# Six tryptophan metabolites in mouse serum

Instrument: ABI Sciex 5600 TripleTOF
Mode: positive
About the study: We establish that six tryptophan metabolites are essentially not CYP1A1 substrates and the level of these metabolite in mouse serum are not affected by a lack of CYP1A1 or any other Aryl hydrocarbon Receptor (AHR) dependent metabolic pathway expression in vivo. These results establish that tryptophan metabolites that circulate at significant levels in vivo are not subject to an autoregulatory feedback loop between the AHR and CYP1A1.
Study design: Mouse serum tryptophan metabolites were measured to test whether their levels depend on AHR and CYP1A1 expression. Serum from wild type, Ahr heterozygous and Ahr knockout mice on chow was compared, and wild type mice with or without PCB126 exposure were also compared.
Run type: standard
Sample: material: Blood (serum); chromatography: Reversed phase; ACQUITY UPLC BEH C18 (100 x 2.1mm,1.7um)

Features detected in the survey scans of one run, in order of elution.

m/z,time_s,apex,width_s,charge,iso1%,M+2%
304.8930,308,6.5e1,70,-,-,-
288.9206,308,4.9e1,31,-,-,-
56.0490,308,4.9e1,78,-,-,-
301.0744,308,4.8e1,26,-,-,-
90.4888,308,4.4e1,26,-,-,-
83.4974,308,4.2e1,28,-,-,-
73.9447,308,4.0e1,18,-,-,-
171.0991,311,1.4e2,26,-,-,-
158.0962,311,4.2e1,41,-,-,-
457.2662,313,3.0e2,13,-,-,-
249.1086,313,7.5e1,93,-,-,-
233.0769,313,6.4e1,21,-,-,-
160.9642,313,6.1e1,41,-,-,-
436.3376,316,2.8e2,18,-,-,-
286.9210,316,1.7e2,13,-,-,-
249.1885,316,1.5e2,18,-,-,-
53.8438,316,1.2e2,62,-,-,-
129.0529,316,1.1e2,28,-,-,-
229.1427,316,1.0e2,21,-,-,-
217.8939,316,9.4e1,13,-,-,-
313.9057,316,9.0e1,36,-,-,-
226.9522,316,8.9e1,36,-,-,-
314.1464,316,8.3e1,23,-,-,-
127.0397,316,7.6e1,18,-,-,-
372.1370,316,6.5e1,36,-,-,-
125.9616,316,5.7e1,18,-,-,-
281.1010,316,4.3e1,21,-,-,-
141.0907,316,4.0e1,31,-,-,-
143.0812,316,3.0e1,26,-,-,-
121.9666,316,2.8e1,16,-,-,-
91.0135,316,2.4e1,21,-,-,-
118.0857,321,5.4e2,640,-,-,-
356.2802,321,5.5e1,44,-,-,-
306.8934,321,4.9e1,18,-,-,-
193.1221,321,4.3e1,28,-,-,-
144.0648,321,4.0e1,16,-,-,-
348.0660,321,3.5e1,16,-,-,-
155.1065,321,2.1e1,16,-,-,-
416.2859,324,2.1e2,8,-,-,-
349.1812,324,6.8e1,23,-,-,-
157.9659,324,6.0e1,23,-,-,-
215.1250,326,2.0e2,18,-,-,-
408.8898,326,1.7e2,8,-,-,-
253.8378,326,3.3e1,26,-,-,-
178.1219,326,3.0e1,31,-,-,-
269.1381,326,3.0e1,10,-,-,-
167.1066,326,2.4e1,21,-,-,-
386.1495,329,8.0e1,36,-,-,-
138.9747,329,6.2e1,23,-,-,-
205.0858,329,6.1e1,44,-,-,-
372.1021,329,4.1e1,21,-,-,-
89.5066,329,3.0e1,21,-,-,-
117.9575,329,2.8e1,52,-,-,-
210.9384,329,2.6e1,21,-,-,-
193.0837,332,8.7e1,28,-,-,-
274.0940,332,7.9e1,23,-,-,-
153.0902,332,6.4e1,16,-,-,-
445.1190,332,6.2e1,13,-,-,-
128.1062,332,5.0e1,23,-,-,-
185.0809,332,4.0e1,26,-,-,-
136.0760,332,2.6e1,13,-,-,-
273.0963,334,1.4e2,13,-,-,-
197.0790,334,7.1e1,21,-,-,-
283.1144,334,7.1e1,13,-,-,-
394.3003,334,5.0e1,23,-,-,-
303.1405,334,4.5e1,23,-,-,-
172.9552,334,3.8e1,23,-,-,-
186.9820,334,3.3e1,16,-,-,-
209.1163,337,5.8e1,21,-,-,-
183.0735,337,5.7e1,26,-,-,-
280.0986,337,5.4e1,21,-,-,-
216.0990,337,4.2e1,28,-,-,-
132.9641,337,3.9e1,23,-,-,-
195.1218,339,4.6e1,26,-,-,-
90.5066,339,4.0e1,10,-,-,-
127.0740,342,3.6e1,21,-,-,-
199.0944,345,5.5e1,23,-,-,-
256.0772,345,4.3e1,26,-,-,-
336.1269,347,8.1e1,44,-,-,-
179.1055,347,6.6e1,36,-,-,-
400.1658,347,5.5e1,34,-,-,-
278.8924,347,5.2e1,34,-,-,-
188.9382,347,4.5e1,34,-,-,-
70.9908,347,3.2e1,26,-,-,-
173.0788,350,2.8e2,16,-,-,-
436.3392,350,1.7e2,18,-,-,-
171.9914,350,1.4e2,23,-,-,-
310.1133,350,1.3e2,28,-,-,-
285.8824,350,1.2e2,13,-,-,-
134.0787,350,1.2e2,16,-,-,-
184.9866,350,1.1e2,26,-,-,-
377.0935,350,1.1e2,16,-,-,-
102.0902,350,9.5e1,18,-,-,-
204.0998,350,8.4e1,21,-,-,-
157.0838,350,7.9e1,44,-,-,-
207.1000,350,7.8e1,23,-,-,-
73.9443,350,4.6e1,36,-,-,-
537.1645,350,4.2e1,23,-,-,-
257.1466,352,2.0e2,41,-,-,-
81.9369,352,1.1e2,223,-,-,-
